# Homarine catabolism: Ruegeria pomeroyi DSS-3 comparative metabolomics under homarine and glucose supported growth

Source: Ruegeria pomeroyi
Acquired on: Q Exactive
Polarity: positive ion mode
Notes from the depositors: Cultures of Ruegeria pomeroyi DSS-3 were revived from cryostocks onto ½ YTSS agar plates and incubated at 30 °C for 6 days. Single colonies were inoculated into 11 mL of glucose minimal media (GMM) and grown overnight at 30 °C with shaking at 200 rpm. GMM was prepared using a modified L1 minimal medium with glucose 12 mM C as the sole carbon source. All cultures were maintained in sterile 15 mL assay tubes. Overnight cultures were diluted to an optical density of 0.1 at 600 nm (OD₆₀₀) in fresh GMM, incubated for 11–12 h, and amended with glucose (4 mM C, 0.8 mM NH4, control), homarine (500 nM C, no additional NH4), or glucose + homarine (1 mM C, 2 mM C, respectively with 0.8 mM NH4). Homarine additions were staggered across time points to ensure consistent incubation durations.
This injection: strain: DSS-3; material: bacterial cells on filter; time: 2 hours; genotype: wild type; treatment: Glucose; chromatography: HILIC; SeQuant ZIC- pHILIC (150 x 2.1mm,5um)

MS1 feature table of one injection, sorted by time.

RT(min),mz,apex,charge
12.39,268.9701,2.5e4,-
12.39,336.0476,2.2e4,-
12.39,380.9780,2.0e4,-
12.39,374.9699,1.7e4,-
12.41,235.0924,1.7e5,1
12.41,358.9960,9.1e4,1
12.41,206.9666,7.9e4,-
12.41,360.1499,5.1e4,-
12.41,267.0288,3.8e4,-
12.41,251.0513,2.8e4,-
12.41,187.0212,2.4e4,-
12.42,365.1054,2.0e5,1
12.42,212.9746,7.5e4,-
12.45,315.0952,4.8e4,-
12.45,193.0949,2.4e4,-
12.45,247.9841,1.9e4,-
12.46,489.1069,2.3e4,-
12.46,228.9486,1.7e4,-
12.48,321.1031,1.3e5,1
12.48,87.0922,8.1e4,-
12.48,73.0767,5.5e4,-
12.48,259.1288,4.3e4,-
12.48,355.1167,3.3e4,-
12.48,381.0792,2.6e4,-
12.48,156.9906,1.9e4,-
12.49,377.0987,2.3e4,-
12.49,281.1106,1.8e4,-
12.49,292.1137,1.8e4,-
12.51,315.0858,2.0e4,-
12.51,337.0773,1.9e4,-
12.53,343.0852,3.4e4,-
12.53,340.1355,2.0e4,-
12.55,316.1883,5.7e4,-
12.56,124.0413,3.3e4,-
12.56,84.9118,2.1e4,-
12.56,80.9485,1.7e4,-
12.59,97.9918,1.6e5,-
12.59,263.1238,1.6e4,-
12.61,124.0414,4.0e4,-
12.61,279.9026,1.6e4,-
12.63,180.0866,7.5e4,-
12.63,262.1034,1.8e4,-
12.63,242.2227,1.8e4,-
12.64,298.0968,2.8e4,-
12.64,106.0528,2.4e4,-
12.66,731.3026,8.2e4,-
12.68,60.0582,1.5e5,-
12.68,103.0618,3.4e4,-
12.68,418.1594,2.8e4,-
12.68,392.1160,2.5e4,-
12.68,477.1033,2.5e4,-
12.70,371.1867,9.5e4,-
12.70,375.1391,2.2e4,-
12.70,417.1254,1.9e4,-
12.70,337.1531,1.7e4,-
12.71,393.1196,1.6e5,-
12.71,399.1286,9.5e4,-
12.71,461.1282,6.7e4,-
12.71,138.0912,5.4e4,-
12.71,250.0934,4.5e4,-
12.71,588.2337,3.4e4,-
12.71,730.2988,2.3e4,-
12.71,433.1030,2.2e4,-
12.73,483.1100,3.0e4,-
12.73,219.0975,2.8e4,-
12.73,726.3460,2.5e4,-
12.73,435.1042,2.0e4,-
12.74,434.1373,3.5e4,-
12.74,304.1614,3.2e4,-
12.76,179.0352,1.8e4,-
12.81,346.0411,3.0e4,-
12.83,324.0590,6.1e4,-
12.85,428.0366,8.2e4,-
12.85,86.0970,1.9e4,-
12.85,99.0921,1.6e4,-
12.86,138.0913,5.9e4,-
12.86,112.0621,5.5e4,-
12.86,96.0561,3.2e4,-
12.86,450.0189,2.4e4,-
12.88,178.9927,1.7e5,-
12.88,61.0407,1.5e5,-
12.88,60.0582,1.5e5,-
12.88,200.9746,4.9e4,-
12.88,194.9667,2.2e4,-
12.90,250.1778,2.9e4,-
12.90,184.0275,2.1e4,-
12.90,240.9670,1.7e4,-
12.91,399.8908,1.6e4,-
12.95,252.0455,2.3e4,-
12.95,106.0528,2.0e4,-
12.96,277.0973,2.2e4,-
12.96,120.0558,1.8e4,-
12.98,276.1555,2.7e4,-
12.98,550.0624,1.7e4,-
13.00,506.0993,8.4e4,1
13.00,236.0720,3.6e4,-
13.00,528.0816,2.9e4,-
13.01,220.9467,2.5e4,-
13.03,198.9648,8.4e4,-
13.03,140.9590,5.0e4,-
13.03,275.9279,1.9e4,-
13.03,214.9387,1.8e4,-
13.05,60.0582,1.5e5,-
13.05,138.0913,5.9e4,-
13.08,378.8623,1.9e4,-
13.10,400.8874,5.1e4,1
13.10,427.0954,3.9e4,-
13.11,106.0527,1.9e4,-
13.13,335.0113,2.4e4,-
13.15,219.0053,5.0e4,-
13.15,356.8803,4.4e4,-
13.15,315.9204,2.4e4,-
13.15,391.0066,1.7e4,-
13.16,294.8770,2.3e4,-
13.18,218.9364,6.6e4,-
13.18,313.0295,5.2e4,-
13.18,273.0369,3.9e4,-
13.18,237.0158,2.9e4,-
13.18,198.9497,1.7e4,-
13.20,210.0971,2.5e4,-
13.21,124.0439,1.8e4,-
13.23,278.9949,2.7e4,-
13.23,232.1404,2.4e4,-
13.23,197.0085,1.7e4,-
13.25,78.9563,4.9e4,-
13.25,203.9557,4.8e4,-
13.25,122.0065,4.5e4,-
13.25,316.9542,1.7e4,-
13.26,197.1223,3.9e4,-
13.26,162.9290,3.7e4,-
13.26,234.9178,3.4e4,-
13.26,326.1081,2.5e4,-
13.26,348.0901,1.7e4,-
13.28,144.9274,1.5e5,-
13.28,278.9031,9.8e4,-
13.28,300.9767,3.6e4,-
13.30,300.8849,3.5e4,-
13.30,96.9578,2.5e4,-
13.30,136.9499,1.7e4,-
13.31,97.9918,1.8e5,-
13.31,299.9427,2.9e4,-
13.33,62.9825,1.5e5,-
13.33,366.0968,2.3e4,-
13.34,165.0706,2.5e4,-
13.34,181.0478,1.9e4,-
13.37,291.1297,7.3e4,-
13.37,240.9182,3.1e4,-
13.37,298.9090,2.0e4,-
13.37,313.1116,1.7e4,-
13.38,138.0913,5.6e4,-
13.38,202.9218,4.5e4,-
13.38,294.9724,2.0e4,-
13.38,160.9014,1.8e4,-
13.38,218.8955,1.6e4,-
13.40,303.0473,2.5e4,-
13.41,84.0643,1.2e5,-
13.41,168.9460,4.5e4,-
13.43,186.9440,3.5e4,-
13.45,166.0645,7.3e4,-
13.48,163.0328,2.5e4,-
13.50,413.0143,3.5e4,-
13.51,391.0322,1.2e5,1
13.51,447.0276,3.2e4,-
13.53,368.0533,2.1e4,-
13.53,107.9672,1.6e4,-
13.55,157.0419,4.2e4,-
13.55,115.1232,4.2e4,-
13.55,120.9725,2.7e4,-
13.57,469.0098,3.6e4,-
13.58,217.9697,6.9e4,-
13.58,138.0913,6.2e4,-
13.58,305.0008,3.1e4,-
13.60,283.0188,8.3e4,-
13.60,321.0668,2.8e4,-
13.60,106.0529,2.0e4,-
13.60,382.9783,1.8e4,-
13.60,239.9517,1.7e4,-
13.62,299.0849,7.0e4,-
13.62,98.9846,3.0e4,-
13.62,140.0108,1.7e4,-
13.63,75.0560,1.2e5,-
13.63,127.0391,3.4e4,-
13.63,360.9961,3.1e4,-
13.65,165.0672,5.5e4,-
13.65,278.0635,4.9e4,-
13.65,225.0158,3.8e4,-
13.65,278.1065,3.3e4,-
13.65,261.0370,3.3e4,-
13.65,243.0265,2.2e4,-
13.67,140.0372,1.7e4,-
13.70,263.0874,3.1e4,-
13.70,143.0108,1.8e4,-
13.71,181.0114,2.1e4,-
13.71,298.9020,2.0e4,-
13.73,60.0673,2.7e4,-
13.73,106.0528,2.1e4,-
13.75,84.0643,1.3e5,-
13.75,105.0427,9.9e4,-
13.75,164.9300,3.0e4,-
13.75,551.9538,1.9e4,-
